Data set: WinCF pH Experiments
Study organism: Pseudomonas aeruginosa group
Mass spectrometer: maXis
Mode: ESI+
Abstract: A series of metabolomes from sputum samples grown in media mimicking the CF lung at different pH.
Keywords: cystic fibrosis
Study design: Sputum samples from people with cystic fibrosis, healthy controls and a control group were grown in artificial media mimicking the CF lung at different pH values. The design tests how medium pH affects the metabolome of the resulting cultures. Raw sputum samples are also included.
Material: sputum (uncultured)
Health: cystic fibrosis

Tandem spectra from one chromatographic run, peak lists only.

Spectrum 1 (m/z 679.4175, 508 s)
M/Z  Relative
679.4171  100
351.2496  28
184.0750  19
321.2423  14
677.4662  12
349.2704  12
349.2290  11
350.2709  11
495.4020  10
676.3860  10
352.2489  9
112.1244  8
268.1295  8
379.2867  8

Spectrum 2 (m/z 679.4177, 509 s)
M/Z  Relative
679.4174  100
351.2490  40
184.0727  29
495.4060  27
313.2709  20
352.2562  19
379.2751  16
676.3943  14
123.1171  14
342.2224  14
349.2191  13
350.2715  11
335.2129  10
318.1714  10

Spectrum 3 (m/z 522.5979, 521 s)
M/Z  Relative
522.5977  100
184.0744  7
348.3627  4
207.0613  4
476.2292  4
142.0874  4
263.1468  3
270.3198  3
126.0652  3
348.9958  3
86.0978  3
400.9845  3
403.0411  3
231.0207  3

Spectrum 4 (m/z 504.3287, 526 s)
M/Z  Relative
504.3287  100
161.0561  26
197.0800  24
236.1299  23
390.1862  21
502.3149  20
132.0994  20
255.1407  18
444.3153  18
254.1422  15
392.1999  15
162.1328  13
93.0692  13
277.1754  13

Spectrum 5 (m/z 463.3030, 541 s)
M/Z  Relative
463.3052  100
351.1772  25
148.1091  23
369.3100  17
250.1406  15
232.1366  15
124.0827  13
93.0653  12
83.0087  12
107.0925  11
461.3189  11
123.1208  11
293.2065  11
66.9464  10

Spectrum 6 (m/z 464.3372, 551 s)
M/Z  Relative
190.1211  100
232.1350  96
250.1451  96
278.1392  88
192.1085  78
139.1104  75
165.0547  70
177.0921  69
464.3427  66
191.1088  64
222.1371  64
352.2073  59
133.0867  58
252.1551  57

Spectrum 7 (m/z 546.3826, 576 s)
M/Z  Relative
546.3790  100
183.0654  83
165.0559  53
137.0608  42
225.0769  41
543.4211  34
227.0930  33
544.3544  29
489.3204  27
165.0896  27
167.0687  27
121.0671  26
207.0685  26
185.0824  24

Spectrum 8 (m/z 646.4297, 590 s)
M/Z  Relative
646.4306  100
586.4047  27
474.2819  20
644.4133  19
149.0266  16
262.1435  15
280.1546  13
283.1168  12
587.4117  12
584.3989  11
223.0996  10
281.1444  10
205.0872  10
532.2936  9

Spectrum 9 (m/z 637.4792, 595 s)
M/Z  Relative
577.4581  100
465.3320  78
223.1457  74
274.1419  72
381.2749  68
269.1526  66
289.1917  61
310.1666  55
353.2072  52
363.2695  49
317.1869  48
578.4637  48
477.3238  47
292.1535  45

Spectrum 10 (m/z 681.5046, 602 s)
M/Z  Relative
184.0743  100
132.1012  55
185.0780  34
186.0779  31
339.3470  30
86.0966  26
248.1290  19
338.3446  15
678.4313  15
132.1206  15
340.3562  15
130.1562  14
423.2922  13
130.0960  12

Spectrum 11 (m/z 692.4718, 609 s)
M/Z  Relative
692.4730  100
184.0738  53
610.4650  21
632.4574  19
633.4561  17
499.3466  15
251.0955  14
689.4694  12
124.0955  12
308.2071  12
575.5055  12
249.1436  12
577.5197  12
107.0851  11

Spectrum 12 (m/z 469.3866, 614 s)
M/Z  Relative
469.3881  100
466.5345  46
467.5403  24
466.4955  16
450.5088  3
214.2158  3
229.2395  3
95.0868  3
404.3351  2
242.2518  2
116.1080  2
274.2773  2
88.0790  2
233.1678  2

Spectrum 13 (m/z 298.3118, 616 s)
M/Z  Relative
298.3125  100
237.1152  16
177.1756  12
240.1152  11
185.1104  11
236.1426  10
238.2461  10
137.0992  10
84.0789  10
212.1118  10
103.9500  9
201.1149  9
207.0985  9
258.1374  9

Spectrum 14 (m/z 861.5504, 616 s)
M/Z  Relative
415.1768  100
527.2988  80
471.2385  77
581.2381  48
528.3036  45
472.2430  38
675.3542  30
637.3058  26
732.4139  25
583.3622  24
563.2264  22
582.2437  18
619.2928  17
731.4110  16

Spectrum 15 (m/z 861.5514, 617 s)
M/Z  Relative
415.1744  100
527.2988  99
471.2371  99
581.2399  58
528.3040  47
563.2232  41
731.4213  36
472.2396  34
416.1756  33
637.3016  33
619.2950  26
149.0594  22
675.3498  20
861.5517  20

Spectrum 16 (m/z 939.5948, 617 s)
M/Z  Relative
939.5943  100
471.2432  33
693.3554  18
472.2361  16
416.1842  15
677.3650  15
750.4236  15
415.1824  14
528.3027  14
638.3096  12
637.2820  12
528.3585  11
751.4319  11
527.3002  11

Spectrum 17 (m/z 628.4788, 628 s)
M/Z  Relative
225.0764  100
207.0642  28
226.0812  27
281.1383  26
197.0855  21
243.0864  19
227.0840  19
299.1479  19
179.0692  16
239.0589  16
161.0646  14
411.2719  13
264.1192  13
221.0497  12

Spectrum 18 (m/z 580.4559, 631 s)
M/Z  Relative
264.1215  100
225.0773  95
207.0664  65
226.0828  54
281.1351  27
262.1063  26
161.0605  23
192.1368  22
179.0693  21
189.0552  19
254.2872  18
220.0946  17
265.1261  16
190.1212  15

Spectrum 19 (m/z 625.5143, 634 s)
M/Z  Relative
181.0502  100
132.1001  88
86.0948  34
199.0604  31
225.0756  27
239.0556  25
623.3849  22
622.4638  21
101.0711  20
264.1259  20
147.0516  19
520.5860  19
622.0124  18
130.0944  18

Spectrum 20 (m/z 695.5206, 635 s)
M/Z  Relative
320.1504  100
302.1392  18
256.1342  13
321.1547  13
274.1458  13
292.1549  10
376.2117  9
184.0744  7
228.1384  6
322.1577  6
229.1206  5
149.0591  5
394.2230  5
284.1326  4

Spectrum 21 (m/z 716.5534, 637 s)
M/Z  Relative
184.0737  100
339.2893  20
300.2858  10
577.5223  10
282.2809  8
378.2821  8
714.5185  7
283.2841  6
538.5161  6
556.5247  5
89.8827  5
141.0961  5
578.5220  5
120.8855  5

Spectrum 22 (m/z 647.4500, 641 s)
M/Z  Relative
647.4503  100
535.3199  21
645.4722  13
405.1913  11
537.3359  11
282.2803  11
91.0570  10
153.0510  10
236.0633  9
191.0696  9
645.7078  9
197.1569  9
283.2915  9
423.1828  8

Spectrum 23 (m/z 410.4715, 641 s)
M/Z  Relative
410.4736  100
214.2552  22
184.0719  15
293.1351  14
103.0521  13
240.1305  13
242.2854  13
124.9961  13
265.2733  13
119.0958  12
337.2902  12
105.0718  11
286.1257  11
197.1569  11

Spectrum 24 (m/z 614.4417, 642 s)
M/Z  Relative
614.4401  100
502.3148  32
264.2688  11
503.3118  10
181.0505  7
118.0890  6
221.0820  6
104.1105  6
276.1269  6
122.0694  6
204.1397  6
147.0844  5
138.0570  5
182.0534  5

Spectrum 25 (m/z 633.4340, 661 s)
M/Z  Relative
633.4316  100
268.2994  34
521.3049  31
241.0710  25
631.4879  20
522.3017  18
547.3564  16
405.4675  15
147.1148  14
305.2725  14
197.0825  13
296.1073  13
120.0786  13
264.1994  13

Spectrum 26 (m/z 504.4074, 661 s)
M/Z  Relative
189.0905  100
143.0854  74
190.0977  61
502.5216  50
501.5315  49
501.4138  48
121.0695  44
116.0696  43
163.1503  42
301.2173  41
394.2782  41
217.1295  39
355.2778  39
395.2695  38

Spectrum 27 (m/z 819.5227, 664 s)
M/Z  Relative
819.5276  100
227.1982  19
323.1117  17
816.5589  17
759.5046  16
184.0743  15
113.0549  14
379.3137  14
175.1338  14
817.5535  13
107.0825  13
147.0590  13
259.0993  13
265.1115  13

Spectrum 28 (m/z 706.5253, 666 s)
M/Z  Relative
706.5253  100
594.4030  64
482.2668  36
265.2705  32
339.2905  31
184.0751  30
438.2857  29
595.4069  25
279.2675  24
340.2957  20
436.2693  20
704.7914  19
323.2966  18
562.5351  18

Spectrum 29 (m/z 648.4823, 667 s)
M/Z  Relative
286.1448  100
378.2243  69
304.1561  54
190.1213  54
406.2211  35
648.4807  33
490.3531  30
245.1164  28
434.2846  27
264.2688  24
379.2322  23
322.1671  21
332.1538  20
360.2170  20

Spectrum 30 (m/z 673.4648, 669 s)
M/Z  Relative
184.0746  100
673.4648  75
185.0797  20
561.3361  18
671.5020  11
502.4204  10
165.1068  9
240.1365  9
148.0897  9
173.1241  8
227.1813  8
236.1059  8
261.0740  8
670.6519  8

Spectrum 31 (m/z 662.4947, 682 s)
M/Z  Relative
662.4939  100
550.3741  20
166.0958  16
84.8645  14
629.7695  12
660.4539  12
133.0882  12
529.3773  12
127.0827  11
175.1044  11
147.1189  10
252.2688  10
525.4650  10
371.2147  10

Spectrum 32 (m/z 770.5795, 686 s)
M/Z  Relative
184.0733  100
185.0753  34
164.0080  28
632.5781  27
725.5030  24
512.3591  20
631.5629  19
662.3934  19
325.0990  18
603.5266  16
97.1030  15
719.7586  15
252.0970  15
141.0989  15

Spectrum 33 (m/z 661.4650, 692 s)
M/Z  Relative
661.4668  100
549.3416  16
377.1914  16
269.0979  15
391.2570  14
658.5023  14
196.1371  14
294.1441  14
249.2257  13
231.1727  13
247.2026  13
364.2895  13
205.1213  13
173.0985  12

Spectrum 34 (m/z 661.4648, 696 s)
M/Z  Relative
661.4645  100
549.3423  19
225.0770  14
550.3470  12
226.0771  8
437.2106  8
658.5011  7
269.1043  7
179.0668  6
601.4366  6
127.1509  6
551.3270  5
602.4521  5
205.0924  5

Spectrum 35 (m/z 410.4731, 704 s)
M/Z  Relative
410.4716  100
149.0251  10
210.0986  9
328.2721  9
217.0502  8
101.0710  8
148.0874  8
208.0350  8
311.0999  8
158.1915  8
88.0771  8
243.2859  8
377.3412  8
125.0940  7

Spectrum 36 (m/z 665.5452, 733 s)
M/Z  Relative
276.1259  100
204.1416  44
294.1399  26
277.1271  18
113.1320  14
333.2143  13
623.5655  13
202.1225  12
257.1867  12
211.1288  12
123.1210  11
231.2718  11
406.2565  11
165.0934  11

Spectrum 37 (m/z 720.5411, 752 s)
M/Z  Relative
720.5424  100
184.0750  76
359.2635  31
608.4194  24
580.5331  19
591.3733  17
431.2202  17
504.4319  17
239.1241  16
278.1450  16
103.9986  15
431.3317  15
135.1138  14
436.2726  14

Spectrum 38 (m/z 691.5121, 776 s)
M/Z  Relative
691.5131  100
689.4990  67
579.3949  19
560.5312  12
489.7639  10
189.1159  10
613.2592  9
553.3210  8
101.0602  8
179.0728  8
116.0740  8
478.5102  8
165.1266  8
163.1504  7

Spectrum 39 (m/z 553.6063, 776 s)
M/Z  Relative
508.5453  100
509.5534  54
550.6289  46
282.3169  28
551.6377  27
132.0997  22
242.2859  22
254.2848  16
464.5113  16
163.0514  15
199.1440  15
510.5511  15
508.3026  15
465.5257  14

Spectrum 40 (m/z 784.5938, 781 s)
M/Z  Relative
279.0878  100
184.0733  56
353.1633  47
297.0992  42
261.0725  19
483.2946  17
112.1203  15
447.2597  14
599.4941  14
390.3133  14
189.0993  13
261.1419  13
281.0812  13
235.0959  13

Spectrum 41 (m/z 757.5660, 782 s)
M/Z  Relative
184.0736  100
757.5660  43
160.1226  20
311.1407  18
755.4624  17
299.2866  16
308.3155  16
646.4497  16
613.5472  15
109.1015  15
355.0678  15
503.3306  15
709.5021  15
207.0614  14

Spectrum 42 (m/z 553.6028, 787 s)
M/Z  Relative
508.5451  100
509.5485  56
282.3147  24
551.6290  22
254.2796  19
283.3268  16
510.5535  14
550.6266  14
366.9716  12
93.0729  12
81.0677  11
102.0675  11
346.3525  10
265.1559  10

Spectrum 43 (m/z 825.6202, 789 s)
M/Z  Relative
184.0740  100
185.0771  18
645.4663  14
763.5572  10
450.3215  9
502.2924  8
120.9667  8
127.0695  8
803.4682  8
69.9395  8
186.0773  8
162.9544  8
225.1639  8
162.9802  8
